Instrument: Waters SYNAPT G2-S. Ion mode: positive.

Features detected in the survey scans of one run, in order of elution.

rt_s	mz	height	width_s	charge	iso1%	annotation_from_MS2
76	663.4517	5.6e5	14	1	43	Tris(2,4-di-tert-butylphenyl)phosphate, C42H63O4P [M+H]+
76	721.5041	3.4e5	14	1	46
76	701.4071	2.0e5	14	-	-
81	119.0859	2.8e4	14	-	-
81	311.2359	2.4e4	14	-	-
81	339.2885	1.7e4	17	-	-
81	285.2207	1.6e4	18	-	-
81	301.2158	1.5e4	14	-	-
81	430.2423	1.4e4	12	-	-
85	385.2728	1.3e5	18	-	-
85	133.0862	1.1e5	21	-	-
85	463.2870	1.0e5	21	-	-
85	283.1744	7.8e4	13	-	-
85	177.1121	6.4e4	26	-	-
85	239.1486	5.2e4	21	-	-
85	608.3872	2.9e4	21	-	-
85	446.3161	2.7e4	16	-	-
85	491.2961	2.6e4	21	-	-
85	221.1380	2.3e4	13	-	-
85	569.4328	2.3e4	21	-	-
85	699.4056	1.5e4	34	-	-
85	476.3055	1.1e4	21	-	-
90	637.3902	7.6e5	13	1	30
90	783.4857	5.6e4	13	1	39
90	695.4317	3.9e4	13	-	-
90	345.2047	3.6e4	16	-	-
90	827.5108	3.1e4	13	-	-
90	579.3479	1.6e4	18	-	-
90	309.2204	1.5e4	26	-	-
90	179.1066	1.3e4	16	-	-
90	657.4847	1.2e4	21	-	-
94	282.2787	3.3e4	21	-	-
94	165.0484	2.2e4	21	-	-
94	389.2518	8.5e3	30	-	-
97	332.3304	1.8e5	16	1	22
97	360.3617	3.3e4	16	-	-
97	799.4759	9.3e3	18	-	-
102	347.2210	8.4e4	12	-	-
106	833.5850	6.5e5	18	-	-
106	844.5218	3.9e5	26	-	-
106	842.5036	2.5e4	21	1	49
106	303.2309	2.0e4	34	-	-
111	623.5005	1.0e5	14	-	-
111	802.5324	2.7e4	21	-	-
115	184.0733	4.4e5	14	-	-
115	497.2341	3.7e5	12	1	20
115	453.2083	2.8e5	38	1	18
115	541.2598	2.8e5	12	1	21
115	585.2861	2.1e5	12	1	23
115	313.2727	1.1e5	18	-	-
115	385.2726	4.1e4	18	-	-
115	519.3238	3.5e4	18	-	-
115	805.4170	3.4e4	26	-	-
115	599.5008	3.1e4	18	-	-
115	652.4090	2.4e4	21	-	-
115	460.2812	1.9e4	12	-	-
115	696.4343	1.7e4	21	-	-
120	123.0558	2.2e5	54	-	-
120	409.1822	2.0e5	38	1	17
120	365.1563	1.4e5	33	1	14
120	596.2977	1.2e5	17	-	-
120	498.2860	3.5e4	17	-	-
120	349.1824	1.9e4	35	-	-
120	478.2605	1.8e4	17	1	32
120	305.1564	1.7e4	30	-	-
120	460.2505	1.1e4	17	1	38
124	480.2762	1.9e5	17	-	-
124	321.1303	7.0e4	33	1	13
124	496.2708	4.9e4	17	1	33
124	277.1043	3.0e4	26	-	-
124	327.2005	2.9e4	42	-	-
124	283.1744	9.8e3	51	-	-
132	393.2084	1.9e4	35	1	17
136	476.3051	5.7e4	38	1	24
136	371.2265	4.7e4	38	1	18
136	415.2525	4.7e4	42	1	20
136	459.2785	4.1e4	42	-	-
136	432.2790	3.5e4	42	1	21
136	133.0862	2.4e4	46	-	-
136	411.1822	1.8e4	38	-	-
136	437.2343	1.7e4	38	1	20
136	177.1122	1.7e4	56	1	12
136	388.2527	1.5e4	42	1	20
136	481.2586	1.2e4	26	-	-
136	153.0663	9.9e3	30	-	-
141	629.3120	6.7e4	21	1	26
141	564.3567	4.5e4	26	1	27
141	417.2599	3.9e4	42	-	-
141	608.3831	3.4e4	21	1	29
141	373.2339	2.5e4	33	-	-
141	569.3121	8.6e3	26	-	-
145	250.0932	9.8e4	42	1	13
145	549.3378	7.7e4	42	-	-
145	505.3118	7.5e4	42	-	-
145	593.3639	6.8e4	47	1	30
145	136.0621	6.4e4	42	1	8
145	461.2858	6.3e4	42	-	-
145	637.3900	5.4e4	47	1	32
145	572.4349	5.0e4	42	-	-
145	528.4086	5.0e4	37	-	-
145	484.3827	4.2e4	37	-	-
145	616.4605	4.2e4	42	-	-
145	673.3378	3.9e4	21	1	29
145	717.3639	3.2e4	17	1	29
145	652.4090	2.3e4	21	1	12
145	761.3903	1.9e4	21	1	38
145	423.3301	1.9e4	42	-	-
145	696.4340	1.5e4	21	1	34
145	740.4600	1.1e4	21	1	38
145	267.1446	9.8e3	38	-	-
150	681.4157	4.4e4	47	1	33
150	660.4868	3.3e4	42	-	-
150	725.4419	3.1e4	42	1	40
150	769.4680	2.1e4	42	-	-
150	805.4160	1.8e4	16	1	34
150	849.4413	1.7e4	16	-	-
150	784.4869	9.8e3	21	-	-
153	285.0976	1.2e4	35	1	20
157	610.1818	1.4e4	157	-	-
162	167.0929	2.5e4	30	1	10
162	426.3563	2.3e4	30	1	30
162	448.3406	2.2e4	33	1	30
162	428.3712	8.4e3	38	1	25
166	576.2343	4.7e4	42	1	29
166	538.2782	3.9e4	35	1	31
166	424.3399	2.1e4	26	1	25
166	319.2413	1.3e4	33	1	28
166	560.2601	1.1e4	38	1	25
166	520.2687	8.7e3	38	1	31
171	462.2660	5.1e5	26	1	27
171	806.5660	1.9e5	52	1	47	PC 38:6, C46H80NO8P [M+H]+
171	554.2526	1.6e5	33	1	27
171	592.2085	7.8e4	37	1	27
171	337.2518	5.0e4	33	1	23
171	400.3407	1.4e4	35	1	31
171	536.2424	9.5e3	33	1	34
174	796.5220	4.5e4	25	-	-
174	818.5053	1.2e4	30	-	-
174	794.5058	1.0e4	59	-	-
183	165.1024	1.2e4	21	-	-
187	137.0460	1.2e4	30	-	-
195	183.1128	2.5e4	25	1	9
204	568.3377	3.0e5	25	1	30	LPC 22:6, C30H50NO7P [M+H]+
204	544.3374	2.4e5	30	1	28	LPC 20:4, C28H50NO7P [M+H]+
204	584.3035	1.9e4	21	-	-
204	550.3285	9.9e3	30	-	-
209	524.3688	4.1e5	30	1	26	LPC 18:0, C26H54NO7P [M+H]+
209	522.3529	2.8e5	30	1	24
209	184.0734	5.1e4	38	1	5
209	564.3243	1.6e4	21	-	-
209	506.3581	1.4e4	30	1	29
209	442.3507	1.3e4	30	1	29
213	520.3375	4.1e5	30	1	26	LPC 18:2, C26H50NO7P [M+H]+
213	136.0621	1.2e5	25	1	6	C5H6N5+
213	104.1074	3.4e4	72	-	-
213	502.3271	1.5e4	30	1	29
213	510.3535	1.1e4	30	1	26
213	504.3423	9.9e3	30	1	29
216	496.3382	1.6e6	26	1	24	LPC 16:0, C24H50NO7P [M+H]+
216	478.3273	5.7e4	26	1	27
221	494.3223	5.3e4	30	1	26
225	191.0483	1.2e4	30	-	-
230	526.2911	4.0e4	30	1	30
230	564.2472	1.4e4	43	1	28
234	502.2908	3.9e4	30	1	33
234	482.3220	2.2e4	30	1	31
239	480.3069	1.6e4	30	1	28
239	540.2461	1.5e4	38	-	-
242	268.1036	2.4e4	25	1	14
242	520.2735	1.5e4	56	1	32
242	518.2623	9.4e3	30	1	37
246	534.2937	8.7e5	30	1	24
246	518.3199	2.7e5	21	1	24
246	558.2936	2.1e5	30	1	25
246	560.3080	1.6e5	35	1	26
246	542.3199	6.8e4	30	1	29
246	454.2912	3.3e4	30	1	23
246	459.2464	3.0e4	21	1	28
246	532.2778	2.9e4	30	1	30
246	475.2206	2.7e4	30	1	24
246	492.2466	2.6e4	26	1	25
246	844.5210	2.2e4	30	1	49
246	796.5209	2.0e4	30	1	49
246	436.2803	1.4e4	30	1	23
246	820.5210	1.4e4	30	1	48
246	476.2728	1.2e4	21	1	24
246	530.2022	1.2e4	21	1	28
246	516.3040	1.1e4	21	1	27
246	580.2778	1.0e4	38	1	37
246	499.2216	9.7e3	35	1	31
246	514.2285	8.6e3	21	-	-
251	606.2934	2.2e5	25	1	30
251	590.3193	6.2e4	25	1	30
251	113.0348	1.3e4	25	-	-
251	547.2198	9.3e3	25	1	33
255	562.3242	2.4e5	30	1	26
255	582.2934	1.3e5	30	1	31
255	546.3505	8.9e4	30	1	29	C26H54NNaO7P+
255	576.2343	5.3e4	38	1	27
255	566.3193	4.7e4	25	1	27
